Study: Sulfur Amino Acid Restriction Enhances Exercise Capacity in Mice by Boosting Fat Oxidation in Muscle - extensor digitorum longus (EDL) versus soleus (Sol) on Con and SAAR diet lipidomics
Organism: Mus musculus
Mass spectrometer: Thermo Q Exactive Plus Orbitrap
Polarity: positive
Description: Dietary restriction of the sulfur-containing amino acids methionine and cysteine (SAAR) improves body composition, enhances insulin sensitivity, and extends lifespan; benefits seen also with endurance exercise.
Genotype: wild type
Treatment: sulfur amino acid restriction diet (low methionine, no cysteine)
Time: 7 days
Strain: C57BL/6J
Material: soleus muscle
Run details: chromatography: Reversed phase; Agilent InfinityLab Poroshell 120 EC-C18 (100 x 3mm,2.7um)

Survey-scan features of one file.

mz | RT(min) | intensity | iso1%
397.307 | 12.07 | 5.9e5 | -
332.292 | 12.07 | 5.7e5 | -
266.172 | 12.07 | 5.5e5 | -
587.500 | 12.07 | 5.4e5 | 47
471.213 | 12.07 | 5.3e5 | -
461.338 | 12.07 | 4.9e5 | -
449.338 | 12.07 | 4.9e5 | -
605.511 | 12.07 | 4.6e5 | -
467.385 | 12.07 | 4.5e5 | -
447.323 | 12.07 | 4.1e5 | -
433.292 | 12.07 | 4.0e5 | -
419.349 | 12.07 | 3.9e5 | -
593.905 | 12.07 | 3.8e5 | -
463.136 | 12.07 | 3.8e5 | -
547.469 | 12.07 | 3.7e5 | -
589.516 | 12.07 | 3.7e5 | -
748.488 | 12.07 | 3.5e5 | -
469.365 | 12.07 | 3.5e5 | -
416.373 | 12.07 | 3.4e5 | -
615.531 | 12.07 | 3.3e5 | -
377.281 | 12.07 | 3.3e5 | -
517.255 | 12.07 | 3.0e5 | -
585.240 | 12.09 | 1.7e6 | 20
800.579 | 12.09 | 1.4e6 | 47
499.093 | 12.09 | 1.3e6 | 27
418.258 | 12.09 | 1.3e6 | -
407.312 | 12.09 | 1.2e6 | 25
465.466 | 12.09 | 1.1e6 | 34
846.525 | 12.09 | 1.1e6 | 52
385.245 | 12.09 | 8.8e5 | -
575.501 | 12.09 | 8.4e5 | 34
482.493 | 12.09 | 7.6e5 | 27
417.372 | 12.09 | 6.9e5 | -
427.356 | 12.09 | 6.8e5 | -
590.195 | 12.09 | 6.6e5 | -
678.298 | 12.09 | 6.4e5 | -
435.344 | 12.09 | 5.5e5 | -
405.372 | 12.09 | 5.3e5 | -
339.325 | 12.09 | 4.7e5 | -
691.314 | 12.09 | 4.5e5 | -
463.340 | 12.09 | 4.1e5 | -
293.208 | 12.09 | 4.0e5 | -
790.537 | 12.09 | 4.0e5 | -
521.075 | 12.09 | 3.8e5 | -
503.479 | 12.09 | 3.8e5 | -
645.542 | 12.09 | 3.8e5 | -
593.942 | 12.09 | 3.7e5 | -
533.884 | 12.09 | 3.6e5 | -
511.339 | 12.09 | 3.6e5 | -
418.222 | 12.09 | 3.5e5 | -
739.594 | 12.09 | 3.5e5 | -
391.317 | 12.09 | 3.5e5 | -
485.359 | 12.09 | 3.3e5 | -
627.438 | 12.09 | 3.1e5 | -
559.506 | 12.09 | 3.1e5 | -
824.543 | 12.12 | 1.8e6 | 48
675.543 | 12.12 | 1.8e6 | 39
697.525 | 12.12 | 1.1e6 | 37
447.381 | 12.12 | 9.7e5 | 29
466.258 | 12.12 | 6.8e5 | -
570.545 | 12.12 | 6.3e5 | 35
428.373 | 12.12 | 5.3e5 | -
355.320 | 12.12 | 4.8e5 | -
489.356 | 12.12 | 4.5e5 | -
529.459 | 12.12 | 3.9e5 | -
512.300 | 12.12 | 3.8e5 | -
358.318 | 12.12 | 3.7e5 | -
752.522 | 12.12 | 3.6e5 | -
557.381 | 12.12 | 3.5e5 | -
326.341 | 12.14 | 5.4e5 | -
639.438 | 12.14 | 3.7e5 | -
341.304 | 12.14 | 3.4e5 | -
479.319 | 12.14 | 3.3e5 | -
814.559 | 12.14 | 3.3e5 | -
449.435 | 12.16 | 1.1e6 | 28
365.302 | 12.16 | 1.1e6 | -
552.534 | 12.16 | 6.6e5 | -
367.155 | 12.16 | 5.8e5 | -
466.461 | 12.19 | 6.2e5 | -
623.385 | 12.19 | 5.6e5 | 41
660.606 | 12.19 | 4.5e5 | -
494.493 | 12.19 | 4.1e5 | -
463.487 | 12.19 | 3.8e5 | -
655.375 | 12.19 | 3.5e5 | 36
783.671 | 12.21 | 7.5e5 | -
676.303 | 12.21 | 5.6e5 | 26
724.728 | 12.21 | 5.0e5 | 42
371.315 | 12.21 | 4.8e5 | -
705.553 | 12.23 | 4.1e5 | -
496.414 | 12.23 | 4.0e5 | -
764.543 | 12.26 | 1.0e6 | 41
806.532 | 12.26 | 8.3e5 | 53
486.357 | 12.26 | 5.7e5 | -
353.304 | 12.26 | 5.2e5 | -
608.464 | 12.26 | 5.1e5 | 42
747.516 | 12.26 | 3.3e5 | -
860.744 | 12.26 | 3.0e5 | 62
761.677 | 12.26 | 3.0e5 | -
744.697 | 12.28 | 2.4e6 | 48
488.394 | 12.28 | 8.5e5 | 30
354.372 | 12.28 | 5.7e5 | 33
458.383 | 12.28 | 5.3e5 | -
547.508 | 12.28 | 5.1e5 | 34
506.420 | 12.28 | 3.4e5 | -
414.357 | 12.28 | 3.0e5 | -
678.506 | 12.30 | 2.7e6 | 40
756.696 | 12.30 | 1.6e6 | 49
715.645 | 12.30 | 1.2e6 | 48
730.681 | 12.30 | 9.3e5 | 53
702.647 | 12.30 | 8.4e5 | 42
759.716 | 12.30 | 4.5e5 | -
739.645 | 12.30 | 3.3e5 | -
639.581 | 12.33 | 1.2e6 | -
461.398 | 12.33 | 8.6e5 | 33
441.297 | 12.33 | 7.1e5 | 29
518.420 | 12.33 | 6.1e5 | 33
431.387 | 12.33 | 5.9e5 | 41
910.543 | 12.33 | 5.2e5 | 66
399.346 | 12.33 | 5.0e5 | -
665.597 | 12.33 | 4.6e5 | -
610.576 | 12.33 | 4.2e5 | -
809.542 | 12.33 | 3.4e5 | -
675.622 | 12.33 | 3.2e5 | -
597.936 | 12.35 | 2.9e6 | 22
640.586 | 12.35 | 8.2e5 | 32
535.883 | 12.35 | 8.0e5 | 17
393.335 | 12.35 | 7.7e5 | 27
465.477 | 12.35 | 6.2e5 | -
505.352 | 12.35 | 6.1e5 | -
674.287 | 12.35 | 4.9e5 | 140
442.388 | 12.35 | 4.8e5 | -
691.313 | 12.35 | 4.7e5 | -
453.477 | 12.35 | 4.3e5 | -
284.294 | 12.35 | 4.2e5 | -
414.411 | 12.35 | 3.8e5 | -
563.304 | 12.35 | 3.4e5 | -
579.534 | 12.35 | 3.2e5 | -
439.461 | 12.35 | 3.1e5 | -
540.477 | 12.35 | 3.0e5 | 44
477.466 | 12.37 | 3.1e6 | 39
463.377 | 12.37 | 1.9e6 | 30
728.521 | 12.37 | 1.7e6 | 42
531.474 | 12.37 | 1.2e6 | 34
509.492 | 12.37 | 8.7e5 | 31
491.482 | 12.37 | 6.4e5 | 40
526.519 | 12.37 | 6.2e5 | 34
595.941 | 12.37 | 5.5e5 | -
555.889 | 12.37 | 5.2e5 | -
409.346 | 12.37 | 3.2e5 | -
596.561 | 12.37 | 3.0e5 | 42
566.550 | 12.40 | 1.9e6 | 34
605.299 | 12.40 | 9.0e5 | 39
451.450 | 12.40 | 4.9e5 | -
608.597 | 12.40 | 3.0e5 | -
753.722 | 12.42 | 6.6e5 | 40
752.521 | 12.42 | 6.0e5 | 51
468.477 | 12.42 | 4.6e5 | 33
362.305 | 12.42 | 4.4e5 | -
537.535 | 12.42 | 3.2e5 | -
775.707 | 12.44 | 3.0e6 | 50
410.338 | 12.44 | 1.3e6 | 26
578.586 | 12.44 | 1.2e6 | 44
433.414 | 12.44 | 1.2e6 | 32
549.524 | 12.44 | 1.0e6 | 42
501.463 | 12.44 | 9.2e5 | 30
723.540 | 12.44 | 4.9e5 | 37
866.831 | 12.44 | 4.7e5 | 65
446.408 | 12.44 | 4.3e5 | -
470.410 | 12.44 | 3.5e5 | -
648.628 | 12.44 | 3.3e5 | 50
477.441 | 12.44 | 3.3e5 | -
561.535 | 12.44 | 3.1e5 | -
489.477 | 12.47 | 2.3e6 | 36
566.586 | 12.47 | 1.2e6 | 43
636.628 | 12.47 | 1.1e6 | 25
838.558 | 12.47 | 8.6e5 | 58
524.540 | 12.47 | 8.1e5 | 36
552.571 | 12.47 | 7.0e5 | 45
542.493 | 12.47 | 3.4e5 | 48
622.612 | 12.49 | 5.3e5 | 47
650.644 | 12.49 | 5.1e5 | 49
516.477 | 12.49 | 3.8e5 | 44
835.558 | 12.49 | 3.4e5 | 46
826.537 | 12.49 | 3.1e5 | 54
443.387 | 12.51 | 2.5e6 | -
980.645 | 12.51 | 1.5e6 | 59
445.367 | 12.51 | 1.4e6 | 30
530.493 | 12.51 | 6.9e5 | 31
383.351 | 12.51 | 3.8e5 | -
495.513 | 12.51 | 3.4e5 | -
478.388 | 12.54 | 1.0e6 | -
528.477 | 12.54 | 6.1e5 | 36
497.304 | 12.54 | 3.8e5 | -
663.639 | 12.58 | 1.0e6 | 45
726.503 | 12.58 | 7.1e5 | 38
624.592 | 12.58 | 5.3e5 | -
721.585 | 12.58 | 5.3e5 | 48
551.503 | 12.58 | 3.8e5 | -
428.373 | 12.61 | 5.1e5 | -
950.634 | 12.61 | 3.8e5 | 71
824.519 | 12.63 | 3.8e5 | 40
423.361 | 12.65 | 1.0e6 | 32
472.399 | 12.65 | 9.1e5 | 32
682.459 | 12.65 | 8.4e5 | 49
752.537 | 12.65 | 8.3e5 | 54
764.537 | 12.65 | 7.4e5 | 44
665.432 | 12.65 | 7.1e5 | 46
461.398 | 12.65 | 6.3e5 | 33
705.589 | 12.65 | 5.2e5 | 45
939.595 | 12.65 | 5.1e5 | 72
676.303 | 12.65 | 5.1e5 | 29
756.544 | 12.65 | 4.8e5 | -
818.734 | 12.65 | 4.3e5 | -
780.754 | 12.65 | 4.1e5 | 51
738.521 | 12.65 | 3.7e5 | 50
711.540 | 12.65 | 3.3e5 | -
383.330 | 12.68 | 1.3e6 | 27
782.712 | 12.68 | 6.8e5 | 53
647.422 | 12.70 | 1.8e6 | 45
770.712 | 12.70 | 9.4e5 | 56
353.341 | 12.70 | 8.6e5 | 20
741.551 | 12.70 | 4.2e5 | 42
728.665 | 12.70 | 3.6e5 | 45
411.361 | 12.72 | 2.7e6 | 25
747.679 | 12.72 | 1.0e6 | -
444.391 | 12.72 | 7.9e5 | -
506.362 | 12.72 | 6.7e5 | 42
768.754 | 12.72 | 5.8e5 | -
488.394 | 12.72 | 5.8e5 | -
790.536 | 12.72 | 4.7e5 | 47
412.341 | 12.72 | 4.3e5 | -
749.532 | 12.75 | 2.5e6 | 44
522.597 | 12.75 | 2.1e6 | 36
771.514 | 12.75 | 1.6e6 | 39
780.530 | 12.75 | 1.2e6 | 51
431.351 | 12.75 | 7.1e5 | 28
793.495 | 12.75 | 3.4e5 | -
681.427 | 12.77 | 2.8e6 | 42
768.532 | 12.77 | 1.7e6 | 50
395.387 | 12.77 | 9.2e5 | -
433.330 | 12.77 | 8.0e5 | -
754.517 | 12.77 | 7.3e5 | 44
726.485 | 12.77 | 5.5e5 | 52
561.560 | 12.77 | 5.2e5 | 43
777.496 | 12.77 | 4.4e5 | 60
492.404 | 12.77 | 4.0e5 | -
739.480 | 12.77 | 3.6e5 | 39
763.480 | 12.77 | 3.4e5 | 49
703.409 | 12.77 | 3.2e5 | 48
728.521 | 12.80 | 2.2e6 | 44
746.676 | 12.80 | 2.0e6 | -
774.707 | 12.80 | 1.7e6 | -
374.304 | 12.80 | 1.2e6 | 25
802.738 | 12.80 | 1.2e6 | 62
692.522 | 12.80 | 9.4e5 | 37
866.589 | 12.80 | 9.2e5 | -
671.608 | 12.80 | 7.1e5 | 52
798.542 | 12.80 | 4.3e5 | 60
447.419 | 12.80 | 3.5e5 | -
387.361 | 12.80 | 3.3e5 | -
769.757 | 12.80 | 3.2e5 | -
674.287 | 12.82 | 4.4e5 | -
790.702 | 12.82 | 4.0e5 | 54
880.589 | 12.84 | 1.4e6 | 50
651.534 | 12.84 | 8.8e5 | 47
603.534 | 12.84 | 8.2e5 | 45
863.563 | 12.84 | 7.7e5 | 52
933.545 | 12.84 | 6.5e5 | 47
742.479 | 12.84 | 5.8e5 | 41
797.686 | 12.84 | 4.9e5 | 36
413.362 | 12.84 | 4.2e5 | -
517.343 | 12.84 | 4.0e5 | 36
885.545 | 12.84 | 3.7e5 | 51
445.403 | 12.87 | 8.7e5 | -
911.564 | 12.87 | 8.0e5 | 58
717.612 | 12.87 | 6.6e5 | -
850.594 | 12.87 | 5.9e5 | -
742.537 | 12.87 | 3.6e5 | -
887.563 | 12.89 | 2.5e6 | 47
852.552 | 12.89 | 2.4e6 | 60
627.534 | 12.89 | 2.3e6 | 48
909.545 | 12.89 | 9.2e5 | 58
584.524 | 12.89 | 5.2e5 | 32
428.372 | 12.89 | 4.0e5 | -
752.519 | 12.91 | 1.7e6 | 46
385.345 | 12.91 | 8.8e5 | 27
850.534 | 12.91 | 6.8e5 | 57
665.596 | 12.91 | 5.9e5 | -
594.581 | 12.91 | 4.3e5 | 50
342.336 | 12.91 | 3.1e5 | -
776.520 | 12.93 | 4.8e5 | 50
679.447 | 12.96 | 1.9e6 | 42
649.401 | 12.96 | 1.4e6 | 44
355.320 | 12.96 | 6.9e5 | -
812.557 | 12.96 | 6.6e5 | 51
666.427 | 12.96 | 6.2e5 | 35
752.536 | 12.96 | 4.6e5 | -
397.330 | 12.96 | 3.8e5 | -
784.526 | 12.96 | 3.7e5 | 54
777.611 | 12.96 | 3.5e5 | -
724.506 | 12.96 | 3.3e5 | 57
366.372 | 12.98 | 2.3e6 | 28
782.545 | 12.98 | 2.1e6 | 58
794.546 | 12.98 | 2.0e6 | 51
768.531 | 12.98 | 1.5e6 | 54
740.499 | 12.98 | 1.0e6 | 47
753.495 | 12.98 | 8.3e5 | 45
796.564 | 12.98 | 7.4e5 | 62
791.510 | 12.98 | 6.4e5 | 45
717.424 | 12.98 | 5.6e5 | 46
777.496 | 12.98 | 5.0e5 | -
409.403 | 13.00 | 9.1e5 | 30
407.351 | 13.00 | 6.5e5 | 27
517.388 | 13.00 | 5.1e5 | -
389.268 | 13.00 | 4.0e5 | -
858.523 | 13.03 | 1.8e6 | 50
369.335 | 13.03 | 1.5e6 | 24
418.330 | 13.03 | 1.2e6 | 24
846.562 | 13.03 | 8.1e5 | 49
816.552 | 13.03 | 7.1e5 | 51
493.388 | 13.03 | 4.1e5 | -
718.616 | 13.03 | 3.1e5 | -
808.547 | 13.03 | 3.0e5 | -
812.541 | 13.05 | 1.3e6 | 56
788.542 | 13.05 | 8.7e5 | 45
676.302 | 13.05 | 7.7e5 | 27
792.573 | 13.05 | 6.4e5 | 43
489.393 | 13.05 | 5.8e5 | 27
930.604 | 13.05 | 5.3e5 | 50
610.576 | 13.05 | 4.5e5 | 36
447.358 | 13.05 | 3.5e5 | -
782.770 | 13.05 | 3.2e5 | 44
721.583 | 13.05 | 3.1e5 | -
718.536 | 13.07 | 1.9e6 | 48
752.759 | 13.07 | 1.8e6 | 57
764.758 | 13.07 | 8.3e5 | 70
766.775 | 13.07 | 6.4e5 | 55
808.583 | 13.10 | 7.7e5 | 55
723.707 | 13.10 | 7.5e5 | 43
738.743 | 13.10 | 6.7e5 | 60
644.466 | 13.10 | 5.8e5 | 47
647.642 | 13.10 | 4.5e5 | 54
613.270 | 13.12 | 2.3e6 | 27
688.490 | 13.12 | 5.6e5 | 43
704.170 | 13.12 | 3.3e5 | 41
840.571 | 13.12 | 3.0e5 | 55
837.573 | 13.14 | 1.3e6 | 48
524.539 | 13.14 | 4.0e5 | 39
820.546 | 13.14 | 3.5e5 | 58
507.513 | 13.14 | 3.4e5 | -
856.589 | 13.14 | 3.0e5 | 58
736.489 | 13.17 | 2.3e6 | 44
906.605 | 13.17 | 7.3e5 | 56
851.589 | 13.17 | 6.8e5 | 67
842.507 | 13.17 | 4.3e5 | 50
889.578 | 13.17 | 3.4e5 | 69
723.578 | 13.19 | 7.8e5 | 54
834.563 | 13.19 | 6.1e5 | 73
802.739 | 13.21 | 1.2e6 | 64
384.325 | 13.21 | 9.7e5 | 37
386.341 | 13.21 | 5.7e5 | 40
744.696 | 13.21 | 4.5e5 | -
730.680 | 13.24 | 3.1e6 | 51
786.744 | 13.24 | 2.5e6 | 64
411.382 | 13.24 | 9.3e5 | 34
767.675 | 13.24 | 8.5e5 | 54
781.691 | 13.24 | 7.0e5 | 55
830.732 | 13.24 | 5.0e5 | 71
844.748 | 13.24 | 4.4e5 | 57
716.664 | 13.24 | 4.2e5 | 59
517.388 | 13.24 | 4.2e5 | -
447.346 | 13.26 | 1.7e6 | 29
553.389 | 13.26 | 1.7e6 | 32
618.511 | 13.26 | 8.2e5 | 38
630.511 | 13.26 | 6.3e5 | 41
839.562 | 13.26 | 3.9e5 | -
428.409 | 13.26 | 3.7e5 | -
632.527 | 13.26 | 3.4e5 | 34
638.607 | 13.26 | 3.2e5 | 50
369.335 | 13.26 | 3.0e5 | -
867.584 | 13.28 | 1.2e6 | 51
383.351 | 13.28 | 5.5e5 | 31
508.508 | 13.28 | 4.2e5 | 35
491.481 | 13.28 | 4.0e5 | 38
578.375 | 13.28 | 3.5e5 | 26
576.464 | 13.28 | 3.4e5 | -
427.377 | 13.28 | 3.3e5 | -
894.599 | 13.30 | 5.0e5 | 55
850.557 | 13.30 | 4.3e5 | 57
900.549 | 13.33 | 1.1e6 | 59
609.591 | 13.33 | 3.9e5 | 44
679.448 | 13.35 | 3.0e6 | 48
802.534 | 13.35 | 2.5e6 | 47
783.561 | 13.35 | 1.3e6 | -
834.598 | 13.35 | 1.1e6 | 50
814.535 | 13.35 | 9.3e5 | 55
784.487 | 13.35 | 8.2e5 | 44
814.557 | 13.35 | 5.8e5 | 51
766.535 | 13.35 | 4.9e5 | 51
876.548 | 13.37 | 8.6e5 | 46
